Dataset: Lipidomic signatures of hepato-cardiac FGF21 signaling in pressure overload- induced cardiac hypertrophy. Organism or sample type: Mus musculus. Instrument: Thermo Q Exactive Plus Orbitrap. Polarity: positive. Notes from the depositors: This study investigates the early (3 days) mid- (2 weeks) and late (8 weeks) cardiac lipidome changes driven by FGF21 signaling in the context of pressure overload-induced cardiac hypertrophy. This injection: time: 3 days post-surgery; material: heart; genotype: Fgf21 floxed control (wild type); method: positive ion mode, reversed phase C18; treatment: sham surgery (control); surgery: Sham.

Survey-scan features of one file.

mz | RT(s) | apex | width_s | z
463.3374 | 177 | 8.3e4 | 6 | -
754.5024 | 177 | 7.5e4 | 5 | -
382.3313 | 177 | 7.3e4 | 7 | -
202.9735 | 177 | 7.0e4 | 5 | -
334.1855 | 177 | 6.9e4 | 12 | -
783.6639 | 178 | 8.7e5 | 6 | 1
782.6672 | 178 | 2.0e5 | 6 | -
593.4426 | 178 | 8.3e4 | 5 | -
266.1385 | 178 | 7.0e4 | 29 | -
846.5652 | 179 | 9.2e4 | 19 | 1
330.3366 | 179 | 7.1e4 | 206 | -
571.4297 | 180 | 1.0e5 | 4 | 2
436.3421 | 182 | 1.8e6 | 4 | 1
478.3892 | 182 | 1.3e6 | 4 | 1
450.3577 | 182 | 1.1e6 | 4 | 1
492.4048 | 182 | 9.5e5 | 4 | 1
413.2662 | 182 | 4.7e5 | 4 | 1
464.3736 | 182 | 2.7e5 | 4 | 1
549.4164 | 182 | 1.1e5 | 4 | 2
539.4424 | 185 | 1.2e5 | 4 | -
527.4037 | 185 | 1.0e5 | 4 | -
394.3678 | 186 | 3.1e5 | 4 | 1
371.3152 | 188 | 4.0e5 | 5 | 1
416.3732 | 188 | 2.2e5 | 6 | 1
538.4231 | 188 | 1.6e5 | 7 | 1
430.3890 | 188 | 1.3e5 | 83 | -
505.3896 | 188 | 9.0e4 | 3 | -
494.3599 | 189 | 4.8e5 | 6 | 1
470.4193 | 189 | 9.2e4 | 10 | -
483.4148 | 189 | 8.6e4 | 3 | -
516.3421 | 189 | 7.2e4 | 4 | -
489.8703 | 190 | 8.5e4 | 4 | 2
645.4466 | 191 | 7.3e4 | 4 | 2
195.1226 | 192 | 1.5e5 | 11 | -
484.3842 | 192 | 1.5e5 | 266 | 1
667.4602 | 192 | 1.4e5 | 5 | 2
800.6454 | 192 | 1.1e5 | 4 | -
479.3724 | 193 | 1.3e5 | 4 | -
566.4776 | 193 | 7.5e4 | 4 | -
679.3637 | 194 | 1.5e6 | 4 | 1
